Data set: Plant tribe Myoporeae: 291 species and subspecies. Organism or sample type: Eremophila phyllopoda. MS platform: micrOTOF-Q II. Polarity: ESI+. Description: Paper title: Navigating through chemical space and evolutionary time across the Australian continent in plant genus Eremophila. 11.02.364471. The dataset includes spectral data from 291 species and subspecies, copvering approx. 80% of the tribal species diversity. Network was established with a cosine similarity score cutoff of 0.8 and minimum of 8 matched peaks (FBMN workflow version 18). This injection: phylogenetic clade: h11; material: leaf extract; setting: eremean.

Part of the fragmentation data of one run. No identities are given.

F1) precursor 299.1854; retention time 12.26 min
159.0800/100.0, 161.0947/88.3, 173.0963/32.2, 187.1113/17.7, 215.1400/16.8, 213.1275/14.9, 225.1263/14.7, 69.0333/14.5, 121.0648/13.5, 160.0804/12.4

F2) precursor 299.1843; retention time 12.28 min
159.0796/100.0, 161.0951/79.3, 173.0962/31.1, 225.1265/31.0, 69.0331/20.4, 185.0978/19.4, 162.1023/14.9, 213.1268/14.7, 187.1131/14.0, 175.1114/13.8

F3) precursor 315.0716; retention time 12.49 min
300.0613/100.0, 189.0918/25.7, 95.0846/24.5, 301.0650/23.2, 173.0963/21.6, 225.1277/20.8, 185.0934/18.9, 171.0791/18.3, 159.0846/14.1, 213.1232/13.9

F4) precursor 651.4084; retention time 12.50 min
299.2031/100.0, 281.1873/53.0, 300.2094/24.5, 301.2095/23.9, 225.1284/16.1, 243.1340/15.2, 337.2357/13.1, 283.2007/12.0, 109.1049/11.6, 299.2865/9.8

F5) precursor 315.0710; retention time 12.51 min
300.0610/100.0, 173.0965/23.8, 301.0675/20.6, 185.0935/17.8, 213.1284/16.2, 225.1265/16.0, 199.1109/15.4, 171.0809/10.4, 159.0774/10.1, 95.0849/8.9

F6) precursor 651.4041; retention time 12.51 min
299.1979/100.0, 281.1870/50.5, 225.1289/27.5, 213.1209/25.3, 301.2075/20.2, 300.2043/19.6, 317.2104/19.0, 257.1478/14.5, 159.0741/11.7, 243.1421/10.6

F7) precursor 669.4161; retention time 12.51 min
299.1989/100.0, 281.1889/24.7, 300.2034/16.7, 283.2055/14.5, 317.2101/11.2, 243.1455/8.6, 225.1310/8.5, 213.1292/7.6, 301.2134/7.5, 173.0903/7.3

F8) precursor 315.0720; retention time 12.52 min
300.0604/100.0, 301.0684/22.8, 173.0927/14.5, 171.0781/13.2, 189.0921/13.2, 285.0386/11.2, 161.0964/10.5, 225.1223/8.7, 197.1049/8.1, 215.1074/8.0

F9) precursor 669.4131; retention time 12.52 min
299.2001/100.0, 281.1909/42.5, 317.2119/28.1, 300.2001/22.0, 213.1271/18.5, 243.1305/13.5, 159.0773/11.0, 127.1114/7.8, 301.2088/6.8, 185.0982/6.8

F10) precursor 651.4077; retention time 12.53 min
299.1996/100.0, 281.1910/32.5, 317.2083/14.0, 300.2068/12.3, 109.0947/11.8, 282.2003/11.0, 213.1257/10.7, 243.1395/10.4, 171.0765/8.3, 225.1305/7.8

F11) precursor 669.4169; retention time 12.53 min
299.2009/100.0, 281.1919/22.1, 317.2125/19.5, 300.2032/18.0, 213.1242/16.0, 159.0790/10.4, 225.1259/9.7, 301.2158/8.7, 282.1989/8.6, 161.0983/8.2

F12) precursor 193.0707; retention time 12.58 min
129.0681/100.0, 128.0639/19.7, 157.0628/19.6, 130.0752/8.5, 175.0758/8.3, 119.0844/6.9, 107.0842/6.6, 127.0532/6.4, 117.0391/6.2, 145.0632/5.8

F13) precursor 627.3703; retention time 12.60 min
257.1519/100.0, 239.1419/31.1, 227.1418/27.6, 258.1571/21.4, 229.1578/16.4, 317.2090/16.2, 299.2037/16.0, 281.1877/9.7, 159.0796/8.9, 275.1674/8.4

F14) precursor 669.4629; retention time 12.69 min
299.1997/100.0, 281.1883/33.4, 300.2008/25.8, 317.2105/23.7, 213.1276/15.8, 282.1891/9.2, 225.1262/8.7, 127.1089/7.4, 159.0823/7.2, 243.1385/6.9

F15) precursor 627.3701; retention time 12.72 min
257.1531/100.0, 229.1594/33.6, 227.1401/31.7, 239.1432/27.9, 299.1967/27.3, 317.2067/19.0, 258.1551/15.2, 275.1637/14.8, 300.1917/10.9, 240.1457/10.0

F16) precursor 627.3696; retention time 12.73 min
257.1526/100.0, 299.2013/30.0, 239.1445/27.5, 227.1408/27.0, 317.2027/21.8, 258.1556/19.5, 229.1590/15.4, 275.1619/13.7, 300.2006/11.4, 159.0811/11.0

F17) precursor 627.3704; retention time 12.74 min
257.1542/100.0, 227.1423/35.7, 299.2028/31.1, 239.1459/26.4, 229.1587/21.3, 317.2077/16.1, 258.1571/12.1, 240.1504/9.2, 275.1634/8.8, 318.2134/8.0

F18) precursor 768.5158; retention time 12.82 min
376.2573/100.0, 393.2877/89.5, 377.2621/28.2, 394.2908/20.7, 394.3714/4.5, 599.4438/4.3, 378.2644/4.0

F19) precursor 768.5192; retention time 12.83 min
376.2602/100.0, 393.2849/73.5, 377.2609/30.9, 394.2910/16.4, 395.3569/4.0, 395.3073/3.9, 245.8437/3.4, 378.2724/3.4, 394.4106/3.4, 522.0789/3.2

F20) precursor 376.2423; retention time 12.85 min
302.1869/100.0, 293.1866/67.4, 292.2020/57.7, 209.1275/40.3, 303.1931/22.5, 294.1901/15.8, 275.1732/12.7, 358.2647/9.8, 219.1068/8.4, 208.1444/7.6

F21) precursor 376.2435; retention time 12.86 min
302.1877/100.0, 292.1970/72.4, 293.1860/65.1, 209.1285/37.6, 303.1898/20.9, 294.1919/16.0, 275.1782/15.2, 358.2469/13.8, 210.1277/7.6, 218.1409/6.3

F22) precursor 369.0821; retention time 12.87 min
135.0435/100.0, 173.0596/67.1, 217.0504/30.6, 143.0473/30.1, 199.0413/15.0, 293.0742/12.2, 159.0409/9.4, 131.0494/8.6, 149.0271/8.4, 187.0426/7.9

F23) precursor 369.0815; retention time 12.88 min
135.0433/100.0, 173.0601/54.6, 143.0494/23.0, 217.0513/22.3, 199.0393/14.8, 187.0366/12.3, 149.0251/9.9, 185.0562/9.4, 115.0523/7.6, 136.0491/7.4

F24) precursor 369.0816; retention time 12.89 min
135.0430/100.0, 173.0585/64.9, 217.0493/23.7, 143.0503/21.4, 187.0372/17.5, 115.0538/13.1, 149.0235/12.9, 199.0389/11.1, 174.0627/9.1, 185.0605/6.4

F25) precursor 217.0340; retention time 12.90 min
115.0536/100.0, 159.0439/34.1, 199.0418/15.2, 143.0502/14.7, 116.0556/12.7, 173.0585/11.9, 103.0578/8.0, 117.0678/6.1, 160.0437/4.6, 131.0569/4.5

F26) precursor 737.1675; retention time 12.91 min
247.0593/100.0, 217.0496/63.4, 135.0425/26.0, 351.0851/19.5, 248.0633/12.3, 229.0499/9.0, 173.0577/8.4, 218.0515/8.1, 369.1022/7.0, 203.0686/6.2

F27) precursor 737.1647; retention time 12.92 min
247.0590/100.0, 217.0491/59.3, 135.0437/25.2, 351.0856/17.7, 248.0643/11.7, 229.0499/10.7, 369.0941/9.8, 218.0550/6.5, 203.0712/5.6, 352.0896/5.1

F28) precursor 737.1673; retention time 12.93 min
247.0596/100.0, 217.0492/63.9, 135.0435/23.7, 351.0845/19.3, 248.0645/11.7, 229.0497/10.7, 369.0933/8.9, 218.0524/7.5, 173.0587/6.7, 185.0616/5.1

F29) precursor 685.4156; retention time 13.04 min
299.1993/100.0, 281.1852/25.4, 159.0787/21.9, 300.2054/21.3, 317.2132/20.8, 315.2028/17.2, 333.2095/14.8, 282.1934/14.2, 213.1316/13.2, 239.1397/12.0

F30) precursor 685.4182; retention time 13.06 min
299.1988/100.0, 281.1883/34.7, 317.2133/29.3, 300.1967/26.6, 213.1237/24.8, 315.1873/22.6, 159.0791/21.7, 333.2032/16.8, 297.1834/14.6, 239.1401/13.1

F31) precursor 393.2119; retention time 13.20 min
376.2589/100.0, 191.1407/34.5, 219.1361/23.3, 377.2615/21.3, 297.1697/16.3, 95.0490/15.5, 133.0966/14.9, 201.1307/14.0, 192.1422/12.1, 219.1800/8.7

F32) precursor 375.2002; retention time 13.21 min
95.0487/100.0, 83.0495/59.6, 201.1266/50.5, 191.1409/31.9, 67.0540/29.2, 315.1982/25.9, 202.1302/17.2, 302.1815/15.6, 269.1831/11.1, 113.0956/10.8

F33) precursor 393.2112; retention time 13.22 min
376.2610/100.0, 191.1451/49.8, 297.1702/42.7, 95.0480/37.1, 201.1283/36.6, 219.1352/32.0, 377.2572/26.3, 133.1027/20.0, 175.1468/18.7, 220.1454/15.6

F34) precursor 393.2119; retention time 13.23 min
376.2592/100.0, 201.1262/81.5, 191.1447/75.6, 219.1383/68.3, 297.1711/60.4, 95.0489/44.7, 175.1475/43.0, 133.1003/34.1, 83.0473/25.6, 119.0854/25.2

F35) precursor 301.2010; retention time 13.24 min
159.0795/100.0, 227.1406/50.1, 173.0960/47.5, 283.2054/45.5, 185.0956/44.6, 171.0810/33.2, 69.0691/28.4, 199.1092/27.1, 213.1274/26.5, 147.0798/22.7

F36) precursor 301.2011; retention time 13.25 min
159.0806/100.0, 227.1431/57.8, 185.0957/49.0, 283.2056/46.3, 173.0960/45.7, 171.0805/40.1, 213.1275/31.1, 69.0694/30.5, 147.0793/24.8, 199.1111/24.4

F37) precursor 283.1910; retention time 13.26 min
185.0952/100.0, 171.0791/83.9, 227.1428/69.7, 147.0790/59.7, 199.1113/58.2, 159.0806/54.1, 213.1279/49.1, 81.0685/41.1, 161.0956/40.9, 173.0950/39.1

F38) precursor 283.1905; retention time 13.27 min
185.0945/100.0, 171.0799/77.0, 227.1405/61.1, 147.0778/57.3, 213.1254/51.1, 199.1112/43.1, 173.0964/33.4, 123.1154/32.4, 159.0825/31.8, 109.1012/25.7

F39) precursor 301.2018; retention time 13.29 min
159.0801/100.0, 227.1432/59.1, 283.2049/50.5, 185.0953/46.3, 173.0953/44.8, 171.0799/36.7, 213.1270/29.9, 69.0694/26.5, 147.0798/23.2, 199.1114/23.0

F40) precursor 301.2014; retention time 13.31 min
159.0801/100.0, 227.1424/59.7, 283.2052/48.7, 185.0955/45.3, 173.0956/43.4, 171.0798/35.8, 213.1264/30.8, 199.1108/26.4, 69.0695/25.8, 161.0954/23.8

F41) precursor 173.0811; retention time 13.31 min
158.0733/100.0, 129.0680/36.9, 130.0775/29.8, 105.0686/27.3, 128.0608/26.8, 157.0656/24.6, 115.0537/21.5, 155.0898/19.5, 145.1011/17.2, 159.0752/15.8

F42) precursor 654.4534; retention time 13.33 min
301.2155/100.0, 283.2050/67.0, 319.2264/39.4, 302.2191/19.5, 159.0792/18.8, 284.2097/15.1, 336.2512/9.9, 320.2307/9.6, 177.0901/7.1, 173.0968/4.6

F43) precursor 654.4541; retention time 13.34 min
301.2155/100.0, 283.2057/68.1, 319.2277/42.5, 302.2206/18.2, 159.0797/17.1, 284.2083/14.3, 320.2306/10.4, 336.2548/8.4, 177.0913/7.2, 173.0920/4.8

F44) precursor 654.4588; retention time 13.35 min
301.2160/100.0, 283.2050/70.5, 319.2265/48.8, 302.2196/22.0, 284.2086/18.4, 159.0796/15.7, 320.2288/13.0, 336.2520/8.5, 177.0902/8.4, 123.1144/5.3

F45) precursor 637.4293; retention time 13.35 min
283.2050/100.0, 301.2170/59.9, 159.0801/40.9, 284.2060/28.4, 227.1420/15.1, 319.2242/12.9, 173.0944/11.6, 302.2185/10.9, 123.1150/10.1, 185.0942/8.3

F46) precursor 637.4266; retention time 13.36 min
283.2052/100.0, 301.2160/61.5, 159.0798/37.7, 284.2101/20.3, 227.1409/17.9, 302.2210/15.5, 319.2300/11.5, 185.0965/11.0, 173.0940/10.8, 160.0810/7.6

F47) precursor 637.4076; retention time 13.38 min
283.2033/100.0, 301.2155/66.3, 159.0808/33.8, 173.1008/15.0, 284.2081/14.0, 319.2263/13.8, 302.2191/13.5, 227.1414/11.6, 213.1249/9.2, 161.0939/8.9

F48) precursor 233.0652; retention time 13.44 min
173.0592/100.0, 185.0593/78.6, 143.0473/69.4, 115.0544/58.1, 145.0649/27.5, 117.0700/18.2, 144.0506/15.8, 186.0655/14.6, 155.0573/8.9, 185.1031/8.6

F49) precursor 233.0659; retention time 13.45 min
185.0591/100.0, 173.0608/85.6, 143.0483/77.3, 115.0547/52.7, 145.0650/26.3, 117.0693/16.0, 144.0496/12.6, 186.0606/11.9, 174.0637/11.5, 116.0575/10.7

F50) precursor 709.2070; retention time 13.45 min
233.0809/100.0, 203.0696/58.2, 173.0599/54.2, 135.0435/26.9, 337.1072/21.2, 234.0828/17.0, 185.0594/11.1, 204.0734/7.6, 187.0766/6.6, 319.0985/6.1

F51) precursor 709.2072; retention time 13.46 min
233.0810/100.0, 203.0696/63.0, 173.0600/49.5, 135.0430/29.7, 337.1080/24.8, 234.0840/13.9, 185.0609/8.5, 204.0738/7.2, 307.0981/6.2, 187.0754/5.7

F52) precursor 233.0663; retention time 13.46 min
173.0590/100.0, 143.0478/91.3, 185.0588/84.0, 115.0533/72.8, 145.0641/24.3, 129.0686/11.5, 174.0642/11.1, 117.0689/9.8, 186.0618/8.9, 144.0505/6.4

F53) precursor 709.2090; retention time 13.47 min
233.0803/100.0, 203.0696/57.8, 173.0594/43.0, 135.0437/28.1, 337.1059/23.1, 234.0822/12.4, 185.0576/9.7, 204.0714/9.3, 307.0961/6.1, 187.0759/6.0

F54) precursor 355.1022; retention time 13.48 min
135.0438/100.0, 185.0584/25.5, 149.0204/21.5, 173.0575/16.1, 136.0425/16.0, 266.0631/15.8, 279.0659/12.9, 277.0890/12.0, 267.0686/11.5, 289.0868/11.3

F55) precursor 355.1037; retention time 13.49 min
135.0437/100.0, 289.0821/31.9, 136.0458/13.7, 266.0525/13.1, 267.0594/12.9, 185.0624/12.8, 261.0902/12.4, 149.0265/11.3, 319.0919/11.3, 151.0325/9.3

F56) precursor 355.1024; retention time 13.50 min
135.0458/100.0, 289.0800/24.4, 266.0646/16.5, 185.0585/16.3, 261.0922/15.5, 215.0771/14.3, 149.0335/11.9, 319.0918/11.0, 186.0646/9.9, 136.0465/9.8

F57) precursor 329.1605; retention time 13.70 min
177.0550/100.0, 109.0993/48.1, 93.0673/41.4, 145.0281/29.9, 107.0855/26.0, 77.0398/15.3, 187.0756/15.3, 159.0777/12.8, 213.0973/10.9, 135.1156/10.6

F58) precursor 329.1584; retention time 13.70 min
177.0556/100.0, 145.0269/40.9, 93.0695/39.6, 109.1037/26.0, 107.0871/12.7, 229.0827/11.8, 187.0755/11.5, 205.0827/10.2, 91.0548/8.1, 95.0852/7.8

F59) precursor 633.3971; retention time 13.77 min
281.1903/100.0, 299.1990/90.7, 317.2122/82.8, 109.1004/43.4, 225.1269/25.6, 282.1974/24.1, 159.0792/20.4, 318.2190/16.8, 300.2021/16.6, 243.1428/15.4

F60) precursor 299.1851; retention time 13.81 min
159.0806/100.0, 225.1255/77.5, 185.0942/57.2, 171.0791/48.3, 211.1122/41.8, 281.1908/35.4, 173.0973/33.3, 197.0962/28.8, 69.0700/27.8, 199.1091/27.6

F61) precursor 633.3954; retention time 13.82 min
281.1902/100.0, 299.2008/78.8, 317.2107/74.0, 109.1012/30.1, 225.1263/21.3, 282.1939/18.6, 159.0784/15.9, 318.2153/13.7, 243.1381/13.4, 300.2051/12.6

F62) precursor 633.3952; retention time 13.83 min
281.1900/100.0, 317.2115/69.7, 299.2004/68.1, 109.1008/24.4, 225.1291/20.6, 282.1925/19.6, 243.1377/17.5, 159.0808/14.1, 318.2165/13.6, 300.2044/13.5

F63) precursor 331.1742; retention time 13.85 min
109.1008/100.0, 205.0859/11.9, 67.0543/11.7, 81.0689/11.1, 110.1026/10.6, 159.0771/10.1, 243.1010/8.4, 281.2234/7.5, 93.0712/7.2, 229.0907/6.5

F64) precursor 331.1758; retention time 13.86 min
109.1010/100.0, 67.0549/19.0, 205.0847/15.7, 110.1060/11.9, 229.0905/6.9, 81.0696/6.4, 107.0856/6.3, 313.1765/6.2, 231.1093/4.9, 69.0706/4.6

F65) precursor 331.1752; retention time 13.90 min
109.1008/100.0, 205.0849/15.5, 67.0536/14.0, 110.1037/10.4, 107.0854/5.7, 231.1010/4.9, 121.1017/4.8, 81.0699/4.7, 159.0793/4.5, 287.1611/4.2

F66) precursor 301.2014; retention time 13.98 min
159.0786/100.0, 185.0955/57.0, 171.0796/38.2, 173.0951/34.4, 227.1414/28.8, 213.1257/25.6, 69.0690/24.1, 283.2068/22.0, 161.0959/19.5, 201.1264/19.4

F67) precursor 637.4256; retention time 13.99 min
283.2066/100.0, 301.2175/67.5, 159.0809/44.1, 284.2096/28.4, 185.0947/26.7, 302.2220/20.3, 123.1153/15.0, 299.2066/12.6, 227.1448/10.2, 173.0933/9.6

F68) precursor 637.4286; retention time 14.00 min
283.2052/100.0, 301.2124/47.7, 284.2079/32.8, 159.0816/20.0, 227.1427/11.1, 171.0786/10.9, 302.2232/9.8, 185.0993/9.6, 213.1281/8.8, 173.0960/8.7

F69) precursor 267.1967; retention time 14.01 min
169.1024/100.0, 211.1486/49.6, 197.1304/33.3, 183.1118/29.9, 157.1005/18.7, 155.0878/18.2, 212.1596/15.6, 225.1620/15.5, 185.0953/13.6, 170.1099/11.0

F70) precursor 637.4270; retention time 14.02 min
283.2047/100.0, 301.2188/49.5, 284.2063/30.3, 159.0838/29.5, 185.0959/27.3, 227.1397/15.0, 261.1502/13.6, 243.1324/10.1, 302.2189/10.1, 173.0974/10.1

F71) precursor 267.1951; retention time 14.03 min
169.1002/100.0, 211.1476/70.5, 197.1321/36.0, 183.1168/28.6, 212.1519/16.5, 157.0986/16.3, 155.0844/15.6, 225.1643/14.6, 170.1059/14.2, 156.0919/13.5

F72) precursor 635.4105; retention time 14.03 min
283.2060/100.0, 301.2161/68.0, 261.1464/36.7, 317.2076/33.0, 159.0802/28.0, 281.1880/24.3, 284.2066/18.6, 299.1961/17.4, 243.1393/16.1, 227.1404/13.8

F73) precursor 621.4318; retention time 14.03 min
283.2063/100.0, 301.2127/54.1, 159.0798/40.0, 267.2086/26.1, 185.0978/20.6, 284.2128/20.3, 302.2151/17.4, 320.2591/17.2, 229.1603/14.6, 173.0970/12.7

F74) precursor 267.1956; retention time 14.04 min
169.1010/100.0, 211.1458/75.4, 197.1328/44.1, 183.1153/26.2, 155.0834/20.4, 170.1056/15.8, 157.1010/13.8, 212.1505/12.9, 196.1247/10.5, 225.1613/10.2

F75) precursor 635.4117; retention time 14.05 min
283.2041/100.0, 317.2082/59.8, 301.2152/53.3, 261.1464/51.0, 281.1886/49.5, 299.2014/35.3, 159.0813/34.6, 243.1352/30.5, 284.2089/26.0, 109.1001/21.5

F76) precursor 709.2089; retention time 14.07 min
233.0803/100.0, 203.0698/65.8, 173.0587/53.1, 135.0436/32.1, 337.1052/24.2, 234.0838/14.6, 185.0599/8.6, 204.0743/7.9, 187.0744/7.4, 319.0951/6.9

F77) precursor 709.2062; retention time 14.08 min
233.0810/100.0, 203.0705/58.0, 173.0587/48.7, 135.0429/31.2, 337.1071/26.6, 234.0825/12.0, 204.0740/8.4, 185.0592/7.2, 187.0767/6.3, 174.0626/5.2

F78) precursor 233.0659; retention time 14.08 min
173.0599/100.0, 143.0485/94.9, 185.0591/92.6, 115.0547/53.9, 174.0615/19.7, 145.0639/19.5, 117.0678/16.3, 186.0625/12.0, 116.0596/8.3, 129.0671/8.0

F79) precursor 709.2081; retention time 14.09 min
233.0807/100.0, 203.0697/60.1, 173.0595/54.7, 135.0443/32.7, 337.1067/24.3, 234.0841/12.2, 185.0581/9.2, 204.0719/7.8, 174.0607/7.4, 187.0748/6.6

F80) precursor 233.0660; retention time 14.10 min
173.0585/100.0, 185.0584/90.5, 143.0489/68.7, 115.0548/57.5, 145.0635/21.3, 174.0622/13.2, 186.0627/13.1, 117.0709/11.6, 129.0689/11.3, 144.0533/8.9

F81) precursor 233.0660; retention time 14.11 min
173.0595/100.0, 143.0493/76.4, 115.0539/75.4, 185.0595/72.9, 145.0633/28.9, 174.0627/15.6, 117.0693/14.2, 144.0522/11.9, 155.0555/8.7, 116.0555/8.5

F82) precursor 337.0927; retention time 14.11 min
135.0433/100.0, 289.0871/31.9, 185.0592/24.6, 267.0675/23.4, 261.0890/23.1, 231.0785/17.2, 215.0666/15.9, 187.0811/14.9, 249.0950/14.5, 173.0566/13.5

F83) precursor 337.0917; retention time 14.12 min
135.0418/100.0, 261.0881/31.1, 289.0879/27.7, 267.0596/18.6, 231.0809/18.2, 237.0507/17.5, 185.0584/15.7, 277.0880/14.9, 319.0995/14.2, 173.0542/11.2

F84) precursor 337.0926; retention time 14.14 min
135.0455/100.0, 289.0828/62.8, 231.0856/33.9, 277.0807/29.9, 185.0605/24.6, 261.0900/23.6, 266.0583/19.8, 267.0674/19.5, 237.0515/19.4, 215.0714/18.6

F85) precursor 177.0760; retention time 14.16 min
131.0857/100.0, 91.0545/91.9, 159.0790/64.3, 116.0614/57.2, 115.0541/46.6, 144.0577/44.7, 129.0685/28.8, 141.0673/18.0, 89.0377/14.3, 132.0882/12.4

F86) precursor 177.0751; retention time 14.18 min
131.0850/100.0, 91.0536/63.5, 159.0797/57.9, 116.0619/43.3, 144.0545/41.0, 141.0684/23.1, 89.0376/18.6, 115.0531/16.9, 132.0877/13.2, 145.0611/9.1

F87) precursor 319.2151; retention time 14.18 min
177.0906/100.0, 159.0782/22.6, 211.1442/20.2, 178.0938/15.0, 191.1062/14.7, 69.0693/14.6, 159.1137/12.9, 169.1005/12.5, 145.0973/10.1, 173.0959/9.6

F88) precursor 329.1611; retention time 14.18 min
109.1007/100.0, 177.0542/56.2, 93.0688/38.1, 67.0537/22.1, 205.0858/19.9, 145.0302/19.8, 187.0725/16.1, 81.0686/16.0, 231.1007/11.1, 313.1779/10.6

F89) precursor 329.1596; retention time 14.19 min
109.1007/100.0, 93.0697/36.4, 177.0558/26.3, 205.0814/16.0, 67.0553/13.1, 107.0855/11.0, 145.0266/10.2, 81.0708/9.1, 229.0804/7.1, 218.0965/6.5

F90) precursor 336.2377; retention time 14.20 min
161.0938/100.0, 135.0418/43.6, 175.1123/29.3, 177.0959/25.8, 109.0986/21.2, 159.0817/16.5, 227.1471/16.2, 185.0618/15.8, 187.1086/14.9, 203.1377/14.8

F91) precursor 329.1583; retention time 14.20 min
109.1013/100.0, 93.0701/71.7, 177.0531/60.5, 145.0298/24.3, 67.0541/19.5, 205.0873/14.5, 229.0827/13.0, 187.0769/10.5, 159.0753/8.9, 107.0871/8.3

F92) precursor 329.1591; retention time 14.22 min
109.1013/100.0, 177.0539/38.7, 93.0692/35.2, 205.0867/24.8, 145.0290/19.2, 67.0532/19.0, 121.0993/13.4, 187.0692/10.8, 81.0705/10.4, 178.0557/9.3

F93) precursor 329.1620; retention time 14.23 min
109.1015/100.0, 93.0691/53.6, 177.0557/38.5, 67.0540/17.2, 205.0809/15.6, 81.0701/10.7, 145.0283/10.7, 313.1836/10.7, 145.0638/9.9, 229.0826/9.8

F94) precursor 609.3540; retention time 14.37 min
257.1547/100.0, 227.1413/37.2, 239.1446/32.2, 258.1538/23.1, 299.1989/20.6, 259.1635/13.4, 229.1569/12.3, 317.2114/10.6, 175.1100/8.7, 159.0766/8.5

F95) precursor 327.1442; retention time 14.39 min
231.0659/100.0, 245.0823/58.3, 257.0784/39.8, 83.0122/37.9, 271.0927/30.6, 227.0763/27.1, 69.0696/26.3, 309.1464/25.8, 267.1400/22.7, 241.0832/20.4

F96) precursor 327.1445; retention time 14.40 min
231.0647/100.0, 271.0953/34.5, 245.0813/33.0, 83.0121/31.5, 257.0831/29.0, 241.0856/25.7, 309.1419/22.6, 69.0699/22.4, 227.0701/20.8, 244.0672/20.8

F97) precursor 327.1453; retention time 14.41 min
231.0641/100.0, 271.0977/34.3, 83.0114/31.1, 245.0790/30.0, 253.0889/27.1, 257.0794/22.2, 241.0843/21.8, 309.1411/21.6, 227.0724/19.5, 69.0693/19.3

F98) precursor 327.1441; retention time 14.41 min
231.0650/100.0, 245.0831/25.1, 271.0953/21.8, 232.0693/19.4, 83.0100/19.3, 69.0677/19.2, 227.0733/18.4, 241.0820/18.2, 309.1454/17.8, 257.0768/14.2

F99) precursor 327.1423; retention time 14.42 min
231.0641/100.0, 83.0116/50.5, 271.0912/40.9, 227.0706/39.7, 69.0680/38.6, 245.0821/27.3, 241.0816/25.8, 257.0803/23.8, 95.0844/22.4, 309.1600/16.4

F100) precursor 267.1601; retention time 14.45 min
211.1115/100.0, 212.1131/23.4, 225.1269/23.3, 224.1188/20.7, 193.0991/18.1, 196.0845/15.4, 197.0925/12.6, 209.0908/7.5, 107.0566/7.3, 169.1042/7.3
